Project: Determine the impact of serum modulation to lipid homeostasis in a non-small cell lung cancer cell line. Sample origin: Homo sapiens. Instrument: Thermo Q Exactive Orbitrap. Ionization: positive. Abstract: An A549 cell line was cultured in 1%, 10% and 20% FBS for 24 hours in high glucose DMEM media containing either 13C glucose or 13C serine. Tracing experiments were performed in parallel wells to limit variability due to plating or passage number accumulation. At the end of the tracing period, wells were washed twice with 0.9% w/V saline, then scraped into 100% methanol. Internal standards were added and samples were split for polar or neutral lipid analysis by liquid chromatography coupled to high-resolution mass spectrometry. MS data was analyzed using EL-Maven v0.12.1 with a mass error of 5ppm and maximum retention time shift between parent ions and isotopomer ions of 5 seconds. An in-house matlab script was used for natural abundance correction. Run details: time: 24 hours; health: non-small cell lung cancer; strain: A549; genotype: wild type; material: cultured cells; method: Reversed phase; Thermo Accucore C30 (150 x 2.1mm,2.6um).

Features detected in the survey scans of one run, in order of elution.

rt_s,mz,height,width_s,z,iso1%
1239,994.330,2.4e5,6,-,-
1239,660.593,2.3e5,8,1,45
1239,582.544,2.0e5,5,-,-
1239,622.597,1.6e5,5,-,-
1239,580.618,1.5e5,5,-,-
1239,809.712,1.5e5,12,-,-
1239,564.566,1.5e5,5,-,-
1239,610.567,1.5e5,6,-,-
1239,580.527,1.4e5,5,-,-
1239,352.342,1.3e5,4,-,-
1239,826.668,1.3e5,29,-,-
1239,588.554,1.3e5,6,-,-
1239,339.289,1.3e5,8,-,-
1239,583.598,1.3e5,6,-,-
1239,605.551,1.2e5,4,-,-
1239,439.378,1.1e5,6,-,-
1239,664.607,1.1e5,5,-,-
1239,628.557,1.1e5,8,-,-
1239,552.575,1.1e5,5,-,-
1240,537.572,3.0e5,5,1,35
1240,647.610,2.8e5,7,1,47
1240,313.274,1.9e5,9,-,-
1240,354.348,1.5e5,5,-,-
1240,684.613,1.3e5,10,-,-
1241,654.667,8.6e5,5,-,-
1241,700.730,4.1e5,5,1,45
1241,636.658,2.2e5,5,-,-
1241,676.648,2.0e5,6,-,-
1241,693.628,1.9e5,6,1,50
1241,619.652,1.7e5,5,1,50
1241,616.588,1.1e5,4,-,-
1242,652.643,4.4e5,6,1,35
1242,660.669,2.7e5,6,1,42
1242,672.618,1.8e5,5,-,-
1242,634.633,1.2e5,4,-,-
1242,682.652,1.0e5,5,-,-
1242,630.621,6.3e5,8,-,-
1242,670.611,4.9e5,6,-,-
1242,654.650,2.4e5,5,-,-
1242,658.662,2.4e5,6,1,49
1242,664.683,1.7e5,5,-,-
1243,674.624,1.6e5,5,-,-
1243,1156.346,1.3e5,7,1,110
1243,800.653,3.2e5,23,-,-
1243,828.649,2.2e5,8,1,48
1243,577.566,2.0e5,21,-,-
1244,1158.344,1.4e5,7,1,73
1246,945.810,1.1e5,5,-,-
1246,940.854,1.3e5,7,1,79
1247,844.713,1.2e5,4,-,-
1247,563.534,1.1e5,68,-,-
1248,952.775,2.8e5,6,2,143
1248,952.274,1.3e5,6,-,-
1248,812.698,6.4e5,6,1,26
1248,834.680,2.1e5,6,1,55
1248,794.686,1.0e5,5,-,-
1249,622.613,4.0e5,6,1,45
1249,840.700,2.7e5,5,-,-
1249,804.640,1.5e5,16,-,-
1249,604.603,1.5e5,7,1,58
1251,863.697,1.8e5,12,1,58
1251,503.493,1.7e5,23,-,-
1251,801.657,1.4e5,21,-,-
1252,845.730,1.6e5,9,1,46
1252,333.300,1.0e5,228,-,-
1253,871.698,5.4e5,12,1,87
1253,859.729,2.3e5,13,-,-
1253,522.561,1.4e5,5,-,-
1253,920.710,1.4e5,12,-,-
1253,863.742,1.3e5,14,-,-
1253,884.741,1.2e5,14,-,-
1253,902.730,1.2e5,19,-,-
1253,846.672,1.1e5,14,-,-
1253,886.748,1.0e5,9,-,-
1254,873.705,1.0e6,11,1,81
1254,877.717,6.2e5,12,1,50
1254,847.688,4.5e5,13,1,73
1254,855.715,2.3e5,10,-,-
1254,880.728,1.8e5,13,-,-
1254,938.837,1.4e5,7,1,79
1254,922.718,1.2e5,9,-,-
1254,906.673,1.2e5,19,-,-
1255,852.648,3.5e5,6,1,75
1255,861.736,2.1e5,13,-,-
1255,926.730,1.2e5,10,-,-
1255,903.733,1.2e5,16,1,65
1255,844.705,1.0e5,6,-,-
1255,802.669,8.5e5,12,1,43
1255,835.767,6.1e5,10,1,40
1255,852.683,4.1e5,11,1,49
1255,896.711,3.0e5,12,1,53
1255,857.722,2.8e5,12,1,58
1255,776.654,2.1e5,12,1,45
1255,845.709,1.9e5,10,-,-
1255,899.721,1.9e5,16,1,89
1255,881.731,1.9e5,11,1,75
1255,843.793,1.7e5,10,1,40
1255,856.660,1.5e5,6,1,74
1255,851.729,1.5e5,10,-,-
1255,878.699,1.1e5,18,1,73
1256,870.694,9.5e5,12,-,-
1256,844.679,4.6e5,15,1,57
1256,851.702,3.2e5,15,1,45
1256,841.695,2.9e5,10,-,-
1256,630.618,1.7e5,6,-,-
1256,885.745,1.7e5,11,-,-
1256,887.751,1.6e5,10,-,-
1256,924.724,1.6e5,9,-,-
1256,927.733,1.4e5,9,1,50
1256,860.732,1.4e5,13,-,-
1256,853.735,1.3e5,10,-,-
1256,526.501,1.1e5,167,-,-
1256,921.713,1.1e5,10,-,-
1256,839.779,3.3e5,10,1,48
1256,1068.348,2.8e5,5,1,85
1256,843.701,2.3e5,10,-,-
1256,895.640,2.0e5,10,1,51
1256,632.624,1.3e5,4,-,-
1256,848.721,1.1e5,8,-,-
1257,648.629,3.8e5,6,1,67
1257,652.642,2.8e5,5,1,34
1257,989.283,1.8e5,6,2,194
1257,670.611,1.8e5,6,-,-
1257,654.649,1.5e5,5,-,-
1257,862.739,1.3e5,14,-,-
1257,634.631,1.2e5,5,-,-
1257,662.675,1.1e5,6,-,-
1257,685.435,1.0e5,163,-,-
1257,922.660,1.0e5,13,-,-
1258,879.725,3.1e5,13,-,-
1258,778.801,2.0e5,8,1,61
1258,923.719,2.0e5,11,-,-
1258,849.722,1.8e5,9,1,62
1258,925.726,1.8e5,10,-,-
1258,1230.364,1.5e5,6,1,118
1258,604.348,1.3e5,161,-,-
1258,672.617,1.2e5,5,-,-
1258,850.699,2.1e5,16,-,-
1258,842.699,1.4e5,8,-,-
1259,802.634,2.8e5,16,1,56
1259,846.713,1.1e5,8,-,-
1259,847.715,1.9e5,10,-,-
1259,637.624,1.1e5,4,-,-
1259,806.646,1.1e5,14,1,63
1260,822.674,2.8e5,22,-,-
1262,656.582,6.8e5,6,1,39
1262,661.538,1.4e5,6,-,-
1262,768.671,3.8e5,10,-,-
1262,624.629,1.3e5,6,-,-
1263,534.544,1.2e5,25,-,-
1264,769.675,1.8e5,10,-,-
1265,533.541,3.5e5,27,-,-
1265,823.678,1.7e5,22,-,-
1265,749.794,1.5e5,8,-,-
1266,1026.291,1.5e5,5,2,179
1267,748.790,2.5e5,10,-,-
1267,666.640,3.3e5,6,1,45
1267,678.680,1.6e5,5,-,-
1267,676.674,1.2e5,5,1,56
1268,636.629,2.5e5,6,1,55
1268,670.653,2.0e5,5,1,52
1268,561.486,1.7e5,7,1,38
1268,680.687,1.6e5,5,1,40
1268,621.628,1.3e5,8,1,58
1268,674.666,1.2e5,5,-,-
1268,688.621,1.1e5,5,-,-
1269,556.531,5.9e5,6,1,34
1269,283.263,1.6e5,8,-,-
1270,1142.366,1.8e5,6,1,109
1270,1304.383,1.2e5,5,1,112
1272,551.483,1.1e5,91,-,-
1272,812.698,4.4e5,7,1,43
1272,817.654,2.0e5,7,1,59
1272,517.509,1.4e5,21,-,-
1272,839.694,1.2e5,8,-,-
1274,856.723,1.8e5,6,-,-
1274,1063.300,1.5e5,5,2,196
1274,862.743,1.1e5,6,1,66
1277,689.569,1.5e5,7,-,-
1277,587.584,1.6e5,6,-,-
1277,670.636,1.1e5,7,-,-
1278,684.614,9.5e5,7,1,41
1278,647.559,4.6e5,6,1,38
1278,607.566,4.1e5,6,1,38
1278,341.305,2.2e5,8,-,-
1279,541.291,1.2e5,53,-,-
1279,610.660,1.2e5,6,-,-
1279,572.523,1.1e5,19,-,-
1279,856.678,1.0e5,7,-,-
1279,598.616,2.1e5,6,1,36
1279,613.636,1.2e5,6,-,-
1279,676.660,1.1e5,6,-,-
1280,586.577,2.5e5,6,-,-
1280,596.609,2.3e5,5,1,40
1280,620.599,1.8e5,6,1,41
1280,600.622,1.5e5,5,-,-
1280,316.284,1.3e5,6,-,-
1280,615.644,1.2e5,6,-,-
1280,619.596,1.1e5,9,-,-
1280,588.583,1.0e5,5,1,55
